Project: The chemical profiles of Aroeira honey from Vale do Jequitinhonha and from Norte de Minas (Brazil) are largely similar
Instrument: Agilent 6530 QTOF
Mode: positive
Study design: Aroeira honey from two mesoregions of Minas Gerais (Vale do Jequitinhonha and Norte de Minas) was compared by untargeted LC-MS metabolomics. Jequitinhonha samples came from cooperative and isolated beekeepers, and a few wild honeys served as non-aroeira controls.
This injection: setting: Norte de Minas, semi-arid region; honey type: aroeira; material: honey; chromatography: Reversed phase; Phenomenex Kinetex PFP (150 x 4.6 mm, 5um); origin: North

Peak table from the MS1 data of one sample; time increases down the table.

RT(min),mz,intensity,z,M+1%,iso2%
2.49,100.048,1.0e3,-,-,-
2.49,973.325,1.0e3,-,-,-
2.49,120.065,9.7e2,-,-,-
2.50,246.098,4.5e3,-,-,-
2.50,379.105,4.5e3,1,31,-
2.50,559.167,3.7e3,-,-,-
2.50,729.245,3.4e3,1,41,-
2.50,369.118,3.0e3,-,-,-
2.50,179.070,3.0e3,-,-,-
2.50,183.065,2.7e3,-,-,-
2.50,405.139,2.7e3,-,-,-
2.50,129.054,2.7e3,-,-,-
2.50,649.223,2.6e3,1,36,-
2.50,133.064,2.5e3,-,-,-
2.50,243.086,2.5e3,-,-,-
2.50,487.169,2.3e3,-,-,-
2.50,351.108,2.3e3,-,-,-
2.50,117.055,1.9e3,-,-,-
2.50,811.270,1.8e3,-,-,-
2.50,213.079,1.6e3,-,-,-
2.50,167.070,1.6e3,-,-,-
2.50,469.165,1.6e3,-,-,-
2.50,455.117,1.5e3,-,-,-
2.50,685.189,1.4e3,-,-,-
2.50,453.160,1.3e3,-,-,-
2.50,224.065,1.3e3,-,-,-
2.50,423.150,1.2e3,-,-,-
2.50,492.140,1.2e3,-,-,-
2.50,891.298,1.2e3,-,-,-
2.50,198.097,1.1e3,-,-,-
2.51,153.055,4.0e3,-,-,-
2.51,161.061,3.8e3,-,-,-
2.51,326.118,2.1e3,-,-,-
2.51,125.061,2.1e3,-,-,-
2.51,173.046,2.1e3,-,-,-
2.51,703.208,1.9e3,-,-,-
2.51,187.063,1.7e3,-,-,-
2.51,143.031,1.7e3,-,-,-
2.51,167.035,1.6e3,-,-,-
2.51,387.130,1.4e3,-,-,-
2.51,667.248,1.3e3,-,-,-
2.51,523.142,1.1e3,-,-,-
2.51,631.208,9.9e2,-,-,-
2.51,121.029,3.7e3,-,-,-
2.51,901.282,3.0e3,-,-,-
2.51,653.190,2.4e3,-,-,-
2.51,296.135,2.2e3,-,-,-
2.51,124.048,1.9e3,-,-,-
2.51,721.217,1.6e3,-,-,-
2.51,617.171,1.5e3,-,-,-
2.51,649.128,1.0e3,-,-,-
2.52,113.024,2.8e3,-,-,-
2.52,126.056,1.9e3,-,-,-
2.52,421.136,1.7e3,-,-,-
2.52,164.045,1.0e3,-,-,-
2.53,144.066,3.9e3,-,-,-
2.53,276.108,3.7e3,-,-,-
2.53,294.121,1.6e3,-,-,-
2.53,688.181,1.4e3,-,-,-
2.53,264.146,1.3e3,-,-,-
2.53,1082.331,1.2e3,-,-,-
2.54,666.245,3.9e3,-,-,-
2.54,1157.357,3.4e3,1,57,34
2.54,486.182,2.8e3,-,-,-
2.54,1091.332,1.4e3,-,-,-
2.54,797.233,1.4e3,-,-,-
2.54,150.028,1.3e3,-,-,-
2.54,1643.514,1.1e3,-,-,-
2.54,1326.412,9.7e2,-,-,-
2.55,379.120,2.7e3,-,-,-
2.55,1319.411,2.6e3,1,42,50
2.55,1481.463,1.6e3,1,51,-
2.55,828.296,1.0e3,-,-,-
2.55,201.010,9.7e2,-,-,-
2.56,412.183,1.5e3,-,-,-
2.56,1172.355,1.5e3,1,64,-
2.56,320.142,1.3e3,-,-,-
2.56,444.175,1.2e3,-,-,-
2.56,180.087,4.5e3,-,-,-
2.56,522.203,3.5e3,-,-,-
2.56,1181.859,1.7e3,-,-,-
2.56,280.051,1.6e3,-,-,-
2.56,428.176,1.4e3,-,-,-
2.56,856.242,1.2e3,2,86,-
2.56,1177.356,9.8e2,-,-,-
2.56,1343.408,9.7e2,-,-,-
2.57,370.081,4.3e3,1,27,-
2.57,606.188,3.8e3,-,-,-
2.57,185.042,3.0e3,-,-,-
2.57,264.076,2.7e3,-,-,-
2.57,848.251,2.2e3,2,52,-
2.57,1010.307,1.6e3,2,75,-
2.57,929.283,1.5e3,2,81,-
2.57,1262.388,1.5e3,2,83,-
2.57,526.140,1.4e3,-,-,-
2.57,320.145,1.3e3,-,-,-
2.57,133.050,1.2e3,-,-,-
2.57,290.160,1.2e3,-,-,-
2.58,111.050,3.3e3,-,-,-
2.58,622.169,3.2e3,1,40,-
2.58,435.636,3.1e3,2,53,-
2.58,210.076,2.9e3,-,-,-
2.58,947.284,2.6e3,2,70,-
2.58,166.055,2.5e3,-,-,-
2.58,274.078,2.5e3,-,-,-
2.58,416.166,2.3e3,-,-,-
2.58,871.252,2.2e3,-,-,-
2.58,1100.339,2.2e3,2,96,-
2.58,338.156,2.1e3,-,-,-
2.58,385.095,2.0e3,-,-,-
2.58,191.541,1.9e3,-,-,-
2.58,124.998,1.8e3,-,-,-
2.58,349.123,1.7e3,-,-,-
2.58,228.088,1.7e3,-,-,-
2.58,238.118,1.6e3,-,-,-
2.58,775.216,1.5e3,-,-,-
2.58,245.060,1.3e3,-,-,-
2.58,577.104,1.2e3,-,-,-
2.58,442.108,1.2e3,-,-,-
2.58,242.103,1.1e3,-,-,-
2.58,939.795,1.1e3,-,-,-
2.58,217.069,1.1e3,-,-,-
2.58,306.121,1.1e3,-,-,-
2.59,420.163,3.5e3,-,-,-
2.59,335.096,3.5e3,-,-,-
2.59,129.066,2.8e3,-,-,-
2.59,184.073,2.4e3,-,-,-
2.59,687.718,2.4e3,-,-,-
2.59,157.008,2.2e3,-,-,-
2.59,201.007,2.1e3,-,-,-
2.59,198.970,1.6e3,-,-,-
2.59,187.019,1.5e3,-,-,-
2.59,125.069,1.5e3,-,-,-
2.59,241.945,1.4e3,-,-,-
2.59,720.139,1.4e3,-,-,-
2.59,1189.352,1.2e3,-,-,-
2.59,1011.321,1.2e3,2,82,-
2.59,1343.914,1.2e3,-,-,-
2.59,286.093,1.0e3,-,-,-
2.60,849.267,3.0e3,1,46,-
2.60,148.097,2.9e3,-,-,-
2.60,280.096,2.0e3,-,-,-
2.60,138.056,1.8e3,-,-,-
2.60,1108.326,1.3e3,2,86,-
2.60,854.256,1.3e3,-,-,-
2.60,316.114,1.1e3,-,-,-
2.60,548.148,1.1e3,-,-,-
2.61,705.186,4.0e3,1,20,-
2.61,1117.332,3.9e3,2,98,-
2.61,1191.366,2.1e3,-,-,-
2.61,1337.421,1.5e3,-,-,-
2.61,767.730,1.4e3,-,-,-
2.61,1033.310,1.3e3,-,-,-
2.61,1263.398,1.1e3,-,-,-
2.61,1353.928,9.8e2,-,-,-
2.62,1288.388,2.1e3,2,119,-
2.62,1272.402,1.8e3,1,73,-
2.62,1181.363,1.7e3,1,95,-
2.62,1370.412,1.4e3,-,-,-
2.62,773.109,1.1e3,-,-,-
2.62,778.734,9.9e2,-,-,-
2.62,602.230,3.2e3,-,-,-
2.62,1175.367,2.0e3,1,50,-
2.62,786.227,1.7e3,-,-,-
2.63,285.055,2.4e3,-,-,-
2.63,786.220,1.9e3,-,-,-
2.63,944.346,1.5e3,-,-,-
2.63,1355.433,1.4e3,1,56,-
2.64,1280.401,4.5e3,2,115,-
2.64,370.156,2.3e3,-,-,-
2.64,658.185,1.2e3,-,-,-
2.64,156.077,1.2e3,-,-,-
2.64,1035.310,1.2e3,-,-,-
2.64,1532.484,1.0e3,2,129,-
2.64,783.222,1.0e3,-,-,-
2.64,158.081,9.7e2,-,-,-
2.65,114.054,1.1e3,-,-,-
2.65,1369.413,1.0e3,2,155,-
2.66,516.663,2.7e3,-,-,-
2.66,1118.334,2.6e3,1,47,-
2.66,482.185,2.6e3,-,-,-
2.66,1361.425,2.3e3,2,138,-
2.66,1102.859,1.2e3,-,-,-
2.66,1182.881,1.2e3,-,-,-
2.67,1063.262,2.7e3,1,41,-
2.67,1198.357,2.3e3,2,82,-
2.67,1102.357,2.1e3,-,-,-
2.67,1272.909,1.9e3,-,-,-
2.67,901.210,1.7e3,-,-,-
2.67,1118.835,1.7e3,2,74,-
2.67,1442.954,1.4e3,-,-,-
2.67,407.105,1.4e3,-,-,-
2.67,783.721,1.2e3,-,-,-
2.67,248.113,4.0e3,-,-,-
2.67,280.094,3.7e3,-,-,-
2.67,532.638,2.8e3,1,32,-
2.67,142.087,2.7e3,-,-,-
2.67,849.772,2.2e3,2,74,-
2.67,930.295,2.1e3,2,79,-
2.67,316.141,2.1e3,-,-,-
